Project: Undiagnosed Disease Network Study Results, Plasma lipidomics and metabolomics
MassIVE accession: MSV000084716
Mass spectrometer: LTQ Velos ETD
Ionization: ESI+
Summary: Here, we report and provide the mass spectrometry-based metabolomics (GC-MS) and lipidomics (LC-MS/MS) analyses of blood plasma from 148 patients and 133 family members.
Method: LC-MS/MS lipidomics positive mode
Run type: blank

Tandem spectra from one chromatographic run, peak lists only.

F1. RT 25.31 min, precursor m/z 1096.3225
mz: [699.4101,896.8541,938.9061,949.6478,961.5629,964.2373,965.7247,966.8218,983.1227,983.8962,995.0516,996.0817,996.8477,1009.0367,1012.6953,1019.8638,1022.8087,1023.8033,1034.7844,1036.9423,1037.8807,1039.0145,1039.8682,1050.8528,1052.9258,1054.7207,1060.8524,1061.6113,1065.4459,1067.4600,1074.7443,1075.4974,1076.6664,1078.7095,1079.7487,1092.8320]
relInt: [52,48,53,60,74,58,105,69,94,61,54,98,53,131,84,58,63,77,163,328,477,75,56,126,60,69,74,98,69,123,48,78,114,925,1000,63]

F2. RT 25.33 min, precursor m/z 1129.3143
mz: [147.0655,149.0448,167.0556,207.0323,221.0844,222.0846,223.0805,225.0429,226.0432,239.0951,266.9986,281.0511,282.0514,283.0487,285.0097,286.0099,287.0070,299.0616,300.0621,301.0592,341.0176,342.0181,343.0159,344.9764,355.0699,356.0703,357.0673,359.0286,360.0289,361.0263,400.9847,401.9861,415.0370,416.0368,417.0325,429.0871]
relInt: [208,868,102,220,1000,193,121,705,131,318,219,807,224,146,414,120,102,594,156,133,649,267,202,147,797,307,243,546,221,179,151,105,221,95,118,141]

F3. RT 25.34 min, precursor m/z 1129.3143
mz: [147.0656,149.0448,150.0434,167.0557,207.0322,209.0117,221.0843,222.0850,225.0428,226.0430,239.0950,240.0967,266.9989,281.0511,282.0516,283.0300,285.0098,286.0099,299.0615,300.0620,326.9659,341.0176,342.0181,344.9769,355.0699,356.0706,359.0287,360.0290,400.9850,401.9857,415.0367,416.0380,418.9942,429.0881,430.0898,475.0048]
relInt: [186,743,67,89,225,86,1000,216,718,140,340,58,234,817,267,59,412,133,581,197,114,753,302,168,906,412,587,240,230,124,267,136,60,158,95,57]

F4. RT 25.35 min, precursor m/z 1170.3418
mz: [354.8622,377.1744,681.6208,746.4301,796.2122,856.8470,919.6497,954.9656,980.8691,1041.1439,1122.5017,1123.7968,1127.8894,1131.9868,1135.0698,1152.8453,1153.7881]
relInt: [273,542,265,146,319,158,305,490,333,94,1000,84,437,125,458,735,612]

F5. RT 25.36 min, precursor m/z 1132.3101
mz: [147.0655,149.0448,151.0417,167.0559,207.0314,221.0842,222.0840,223.0813,225.0427,226.0432,227.0384,239.0945,241.0903,266.9979,281.0512,282.0512,283.0484,285.0094,286.0088,287.0078,299.0616,300.0613,301.0594,341.0172,342.0186,343.0156,355.0701,356.0701,357.0681,358.0672,359.0291,360.0285,361.0263,415.0347,417.0346,431.0849]
relInt: [181,1000,134,130,177,951,357,368,674,271,203,338,124,148,708,273,314,394,148,192,547,277,310,476,311,460,604,506,557,151,460,217,409,181,178,121]

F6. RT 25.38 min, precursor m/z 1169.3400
mz: [812.5562,955.0468,1036.6426,1082.2163,1092.5503,1112.5132,1121.7281,1127.6796,1138.0723,1150.6942,1152.0632,1152.9133]
relInt: [338,338,962,338,246,86,777,325,561,1000,144,323]

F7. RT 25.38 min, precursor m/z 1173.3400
mz: [1001.7444,1040.6560,1135.6696,1154.9985,1155.7708]
relInt: [199,84,278,1000,300]

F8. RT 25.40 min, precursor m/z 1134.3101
mz: [251.0670,267.0323,268.0124,269.0422,281.0619,282.0567,283.1254,284.1249,285.0899,325.0388,327.0409,329.0276,341.0562,342.0229,343.0453,344.0359,345.0481,355.0944,356.1033,357.0949,358.1070,359.0839,360.1300,361.1578,429.0911,430.1003,431.0963,432.0977,433.1033,434.1361,504.1246,505.0698,506.0955,507.1190,508.2272,1117.3580]
relInt: [63,149,101,146,238,177,247,142,79,93,125,77,285,217,388,176,111,648,496,1000,508,373,178,62,486,587,987,776,565,144,124,187,182,202,66,98]

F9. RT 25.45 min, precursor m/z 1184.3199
mz: [394.2004,533.5957,643.7664,725.8853,852.0483,863.2239,918.4836,1016.7441,1033.5417,1052.7097,1069.3159,1070.4462,1089.4696,1094.9674,1099.8925,1122.5338,1123.8182,1125.1561,1127.4156,1130.3679,1135.4392,1137.6293,1138.8799,1146.5468,1147.6217,1148.5570,1154.2279,1160.5345,1165.9271,1166.8658,1167.8020,1169.0317]
relInt: [96,38,60,73,56,136,54,38,119,279,203,67,49,51,109,114,101,40,171,53,77,97,203,42,160,97,95,39,729,1000,129,133]

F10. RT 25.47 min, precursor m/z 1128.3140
mz: [147.0659,149.0449,167.0552,207.0320,221.0844,222.0853,225.0430,239.0948,266.9996,281.0511,282.0514,285.0095,286.0081,299.0617,300.0626,326.9675,341.0175,342.0189,344.9785,355.0702,356.0711,359.0281,360.0276,370.4539,400.9860,401.9874,415.0383,416.0417,429.0950,433.3367,450.7490,512.3671,561.6636,645.0415,1052.7095,1086.9055]
relInt: [195,682,119,210,1000,221,655,354,239,798,222,322,139,584,188,122,684,225,139,903,353,532,168,58,199,104,176,126,127,54,60,57,56,55,59,62]

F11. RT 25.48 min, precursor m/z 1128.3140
mz: [90.8609,122.1385,147.0656,149.0449,167.0555,207.0322,209.0100,221.0843,225.0429,235.2470,239.0953,253.1180,265.0186,266.9990,281.0512,285.0098,299.0618,324.9850,326.9659,331.0345,341.0177,344.9760,355.0701,359.0286,400.9846,412.0819,415.0367,418.9977,429.0883,460.9564,471.7753,475.0025,489.0529,523.8455,534.9675,581.9658]
relInt: [20,20,150,681,106,202,55,917,632,21,313,22,41,211,853,434,653,78,121,23,850,185,1000,622,282,23,298,97,191,31,23,84,36,23,30,20]

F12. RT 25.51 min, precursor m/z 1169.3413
mz: [403.3513,412.9971,522.3815,575.5475,627.7773,763.7939,911.0049,984.9183,1014.6987,1081.0901,1083.3674,1107.1367,1116.3140,1118.2295,1121.3171,1122.8810,1123.8689,1135.6290,1138.2648,1139.5415,1150.7850,1152.0874]
relInt: [158,99,228,473,116,92,269,530,85,133,385,98,85,213,48,435,575,156,94,147,1000,226]

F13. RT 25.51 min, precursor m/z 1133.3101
mz: [147.0656,149.0448,150.0438,151.0416,207.0323,221.0843,222.0854,223.0804,225.0431,226.0429,227.0394,239.0955,266.9992,267.9994,281.0511,282.0510,283.0493,284.0466,285.0100,287.0068,299.0616,300.0618,301.0602,341.0192,342.0189,343.0153,344.0160,355.0708,356.0702,357.0678,358.0678,359.0310,360.0298,361.0251,402.9845,417.0346]
relInt: [182,882,222,200,184,1000,328,408,653,209,274,256,167,172,606,388,355,169,373,277,451,292,358,441,417,444,190,517,398,619,351,304,290,408,167,225]

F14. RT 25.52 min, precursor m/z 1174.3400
mz: [357.2628,559.4645,583.4401,637.4173,795.9410,920.5767,921.6802,923.9534,965.8027,997.8614,1010.3326,1041.5315,1084.8011,1129.6157,1132.5430,1135.9619,1144.0477,1144.8123,1150.7792,1155.6588,1156.6598]
relInt: [482,200,65,116,59,80,814,224,128,267,137,286,43,222,273,282,495,636,127,549,1000]

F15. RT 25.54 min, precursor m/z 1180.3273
mz: [769.5265,832.8203,859.9142,929.6385,955.1379,955.9716,967.8914,980.8793,1012.8061,1013.7798,1022.7924,1036.0497,1048.5836,1050.0332,1060.6492,1065.2941,1076.2825,1079.0825,1084.5734,1106.9651,1118.2777,1119.2811,1120.5156,1121.7708,1122.7373,1124.0883,1135.8728,1137.9747,1145.4215,1146.6460,1151.5620,1153.0845,1162.6652,1163.9185,1164.8872,1172.9775]
relInt: [150,98,132,108,141,86,286,120,255,160,107,89,128,89,104,84,95,84,85,257,327,97,135,1000,177,94,290,197,273,84,229,255,637,774,148,95]

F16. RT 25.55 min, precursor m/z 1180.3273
mz: [359.1882,498.4215,599.5394,751.7519,774.7866,780.0676,881.6886,905.7677,949.5137,977.1682,981.7720,1004.2128,1012.8144,1031.7373,1039.9271,1065.5248,1066.1385,1077.8591,1092.0598,1095.5021,1106.1169,1106.9329,1117.9904,1119.6644,1120.2760,1121.8040,1123.0139,1132.5806,1136.0906,1142.5450,1143.9302,1148.8126,1149.4985,1161.8616,1162.7539,1167.3528]
relInt: [114,140,109,64,68,71,101,70,90,74,74,92,86,78,75,209,109,66,262,90,154,75,112,428,73,161,68,210,247,205,218,183,139,598,1000,69]

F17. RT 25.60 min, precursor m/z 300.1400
mz: [94.9976,97.9775,126.9872,136.0401,150.1431,164.1613,168.1708,171.0066,172.8646,185.9915,202.1487,212.1008,225.0610,227.9266,237.0237,240.0620,254.1214,257.3227,259.1660,269.2506,271.3345,282.2677,283.2247,283.9095]
relInt: [108,69,62,143,120,31,146,115,60,44,98,149,91,23,117,263,209,37,19,62,52,436,1000,20]

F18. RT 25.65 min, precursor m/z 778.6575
mz: [144.9744,193.0171,209.0117,221.0482,224.1915,225.0063,227.0223,232.0085,237.0429,237.8114,239.0585,243.0177,247.7497,253.0379,255.0539,271.0488,426.2756,442.0804]
relInt: [35,64,235,654,36,182,154,44,1000,41,719,105,46,603,246,281,45,38]

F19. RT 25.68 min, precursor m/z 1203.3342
mz: [147.0654,149.0450,151.0424,207.0319,209.0136,221.0844,222.0862,223.0812,225.0427,226.0427,227.0381,239.0952,266.9991,281.0514,282.0517,283.0479,285.0097,286.0092,287.0068,299.0616,300.0630,301.0600,324.9916,326.9633,341.0176,342.0172,343.0156,355.0699,356.0721,357.0714,359.0284,360.0285,361.0267,400.9838,402.9847,415.0374]
relInt: [174,851,83,156,84,1000,146,133,630,124,113,272,243,769,278,130,404,114,86,636,165,134,100,83,703,212,190,530,218,146,479,142,166,159,105,257]

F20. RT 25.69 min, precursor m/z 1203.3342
mz: [147.0657,149.0448,150.0431,167.0552,207.0319,209.0130,221.0844,222.0851,225.0431,226.0432,239.0952,240.0963,265.0179,266.9992,281.0511,282.0517,283.0293,285.0098,299.0617,300.0625,324.9888,326.9656,341.0178,342.0181,344.9754,345.9761,355.0701,356.0706,359.0285,360.0298,400.9853,401.9838,415.0362,416.0370,429.0883,430.0909]
relInt: [179,875,65,99,213,82,1000,177,786,141,299,77,72,239,871,285,71,455,687,232,64,131,812,240,183,67,731,324,645,218,211,91,240,90,117,65]

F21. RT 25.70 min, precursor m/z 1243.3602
mz: [310.0732,345.2593,415.2443,428.0658,517.2299,767.6418,773.7141,911.0059,921.8553,924.9249,950.1959,966.1496,983.6615,987.0355,994.6032,1012.5810,1024.6943,1055.6460,1111.7561,1144.0476,1147.1219,1182.8055,1183.6636,1185.8846,1186.6525,1193.2168,1204.7870,1205.6072,1206.8486,1212.9469,1214.8698,1217.1174,1225.9216,1226.8704,1228.9845,1236.2579]
relInt: [45,53,42,15,14,18,85,19,30,52,56,42,27,70,35,14,26,14,133,59,27,48,137,82,46,75,18,71,133,21,38,78,948,1000,39,132]

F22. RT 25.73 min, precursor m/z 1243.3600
mz: [910.7496,988.9443,1110.7225,1111.8887,1141.1195,1169.3740,1181.0403,1184.0208,1195.8649,1224.9834,1225.9426]
relInt: [105,70,254,182,54,89,49,63,77,1000,114]

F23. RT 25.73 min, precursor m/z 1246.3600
mz: [988.6924,1164.8724,1185.6421,1210.9395,1214.7654,1217.4595,1219.1888,1228.4863]
relInt: [254,593,538,316,138,81,1000,308]

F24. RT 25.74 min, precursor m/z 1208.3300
mz: [250.9852,267.0284,267.9683,268.9657,280.9647,282.0029,282.9898,284.1130,285.0526,324.9506,326.9454,328.9483,340.9778,342.0710,342.9502,344.0536,344.9427,354.9745,356.1376,357.0203,358.0846,359.0137,360.0342,361.0747,417.0206,429.1046,430.0081,431.0090,432.0184,433.0351,434.0846,503.0251,504.0938,505.0306,506.0836,507.0291]
relInt: [84,116,98,85,528,331,471,145,93,121,155,84,222,189,350,205,138,443,406,514,324,277,102,182,127,345,425,1000,566,453,159,111,163,440,390,255]

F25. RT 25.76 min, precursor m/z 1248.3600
mz: [267.2391,567.0217,1002.2865,1062.6473,1064.0356,1118.2024,1155.5066,1166.8038,1173.9719,1187.9108,1196.3851,1206.3838,1213.5736,1217.6453,1229.6483,1230.5376,1231.2046,1232.6256]
relInt: [336,279,654,132,348,232,310,267,184,325,322,401,260,861,664,470,1000,361]

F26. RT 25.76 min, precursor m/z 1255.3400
mz: [629.5419,753.9456,882.9653,908.9058,1065.1591,1068.0067,1080.8859,1122.5017,1135.6516,1151.8221,1162.8741,1194.9624,1195.7639,1204.8668,1205.7399,1209.0387,1210.1354,1211.7250,1212.5938,1213.8020,1237.2581,1238.0131]
relInt: [132,237,229,82,40,125,123,214,205,263,120,101,487,196,117,175,110,135,459,220,1000,313]

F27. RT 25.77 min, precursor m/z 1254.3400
mz: [451.3994,573.6859,853.5026,854.2210,886.5178,922.3486,961.8236,993.8914,1009.9196,1031.9836,1036.1698,1094.2673,1102.5923,1122.5028,1138.1290,1173.7861,1180.1449,1185.0422,1194.0120,1195.0236,1197.0111,1213.8247,1217.1045,1224.7252,1235.8685,1236.5817]
relInt: [289,580,289,305,301,141,651,401,90,279,285,165,259,738,1000,492,165,555,415,577,880,104,146,464,881,828]

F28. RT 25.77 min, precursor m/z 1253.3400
mz: [435.3179,493.0370,725.3079,794.0519,868.1638,933.6437,968.9302,1040.1881,1040.9331,1043.1003,1046.1868,1080.7501,1083.9718,1090.8075,1097.0690,1117.0732,1121.6558,1132.0205,1135.0125,1150.8495,1152.2063,1159.8276,1162.5807,1166.1499,1175.3710,1184.8625,1193.2434,1194.1302,1207.9840,1209.1237,1212.8789,1215.8281,1216.9247,1234.4484,1235.3743,1236.7382]
relInt: [70,30,133,78,44,222,46,41,33,39,53,77,99,88,191,94,88,29,28,32,104,33,175,70,106,28,239,246,192,81,32,36,37,207,1000,125]

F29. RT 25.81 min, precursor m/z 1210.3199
mz: [266.8558,268.2340,281.0539,283.0369,284.0345,285.0278,327.0872,328.0601,340.9859,343.0629,343.9374,344.9665,345.9779,355.0756,356.1365,357.0841,358.0478,359.0381,359.9484,361.0187,372.1624,375.1809,420.1749,429.0959,430.0573,431.0806,432.1933,433.1337,434.0310,504.2419,505.1680,506.1774,507.0531,509.2451,1191.9159,1192.7473]
relInt: [115,171,227,530,175,190,210,202,141,261,112,125,119,328,167,320,398,292,144,211,198,163,174,347,534,1000,462,434,315,225,165,312,143,144,238,301]

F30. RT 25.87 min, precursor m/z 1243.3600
mz: [515.5292,765.5559,848.9200,986.5910,994.9673,1045.6995,1064.7063,1110.7161,1129.7401,1148.7432,1182.7373,1208.4019,1209.8907,1213.0831,1222.8701,1224.9398,1225.8076,1226.7622,1228.1439]
relInt: [26,46,14,21,111,29,40,49,14,52,111,46,39,58,22,568,1000,52,15]

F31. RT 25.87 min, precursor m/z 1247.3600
mz: [926.9229,933.5917,1019.7889,1036.1299,1154.8346,1190.4028,1195.6381,1207.2097,1209.8241,1211.9946,1213.9650,1217.8147,1230.1632]
relInt: [184,227,100,184,427,867,376,403,871,1000,224,309,569]

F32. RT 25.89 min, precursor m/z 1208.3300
mz: [170.9842,192.0446,202.8755,221.0876,236.9104,311.8921,425.8760,544.3325,566.8970,629.1322,707.4384]
relInt: [780,797,805,1000,778,848,803,822,820,910,810]

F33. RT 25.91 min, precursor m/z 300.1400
mz: [105.9296,113.9317,127.0090,128.1241,155.0557,161.0997,187.2341,208.0949,215.9549,239.9548,241.0873,243.0867,258.3079,264.1597,265.0505,272.9911,283.1665]
relInt: [60,200,136,85,164,51,348,72,141,178,210,236,150,235,386,52,1000]

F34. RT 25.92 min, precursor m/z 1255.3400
mz: [539.4568,715.9237,781.9324,824.9887,841.4123,873.9189,970.5858,1035.5763,1110.0902,1122.5496,1134.9938,1138.1826,1138.9381,1160.0413,1164.8829,1165.7191,1166.5625,1182.1139,1193.1804,1194.9939,1195.8553,1201.6145,1208.0236,1208.9722,1209.8873,1211.1467,1212.7809,1213.8510,1214.5219,1216.7191,1217.4714,1218.8138,1220.2983,1223.0020,1236.9045,1237.8524]
relInt: [109,140,161,97,110,127,271,337,127,241,231,130,108,101,96,287,120,122,154,270,150,92,119,80,475,195,150,91,163,202,100,226,125,269,1000,712]

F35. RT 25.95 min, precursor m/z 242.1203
mz: [142.0997,168.0397,169.1137,181.9528,183.0102,196.1838,200.0684,200.9854,207.1662,208.1058,224.2038,225.1702]
relInt: [14,11,38,1000,132,35,51,26,11,15,138,43]

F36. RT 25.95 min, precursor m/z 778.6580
mz: [90.9432,109.1022,136.8489,138.9659,141.0307,192.8556,193.0169,209.0116,211.0277,221.0482,225.0063,227.0217,235.0286,237.0428,239.0585,243.0179,253.0380,255.0535,271.0480,274.2517,302.0088,312.0260,314.8922,318.1572,326.0597,398.8993,414.3394,491.3406,493.5360,587.2470,631.9523,665.3431,678.1538,680.2448,718.5899]
relInt: [32,37,27,30,29,30,70,162,36,552,119,131,42,1000,747,86,536,245,251,35,32,29,43,30,29,34,35,77,34,32,41,28,32,48,35]

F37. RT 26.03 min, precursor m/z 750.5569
mz: [262.9606,305.0963,356.1338,478.3913,479.3700,493.4365,498.0986,509.2341,539.3722,555.3969,557.4816,564.1357,565.0877,590.3570,629.4812,650.6285,652.6220,661.0222,663.3336,665.0934,682.1914,689.5455,690.6692,692.1005,693.2994,698.1663,709.3360,713.5618,714.5965,715.5160,723.6019,731.6909,732.4911,733.3699,735.6848,740.9104]
relInt: [47,43,60,66,117,84,71,42,45,43,58,44,99,51,45,49,72,61,90,46,64,93,197,133,102,45,90,60,190,802,45,224,1000,315,91,41]

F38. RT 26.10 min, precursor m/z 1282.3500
mz: [266.9928,281.0432,282.0431,283.1116,285.0736,299.2380,324.9277,325.8521,327.0565,328.0113,329.0955,341.0525,342.0872,343.0846,344.2009,345.0067,355.1059,356.0706,357.0889,358.1783,359.0002,361.2663,416.1319,417.0980,429.1625,430.1836,431.1644,432.0987,433.1776,503.1212,504.2056,505.1680,506.1318,507.1304,508.1780,1248.7549]
relInt: [114,388,257,257,118,111,122,76,240,105,188,160,160,352,141,178,648,533,1000,511,267,78,127,83,362,642,678,672,411,255,397,320,321,178,145,138]

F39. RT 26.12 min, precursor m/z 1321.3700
mz: [616.5681,982.7899,1025.3429,1032.5994,1179.0984,1229.1781,1261.8018,1264.0481,1279.2583,1284.9341,1286.4265,1287.4716,1302.9788,1303.9225]
relInt: [151,112,165,669,165,87,149,263,63,1000,77,94,521,634]

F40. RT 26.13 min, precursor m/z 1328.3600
mz: [982.9927,1009.5824,1027.7947,1120.1951,1148.1951,1238.8352,1252.6349,1267.9862,1284.2965,1289.9861,1294.4489,1298.1808,1300.5969,1302.9813,1310.0530,1311.6005]
relInt: [154,279,86,170,926,247,249,1000,480,340,484,451,268,64,463,456]
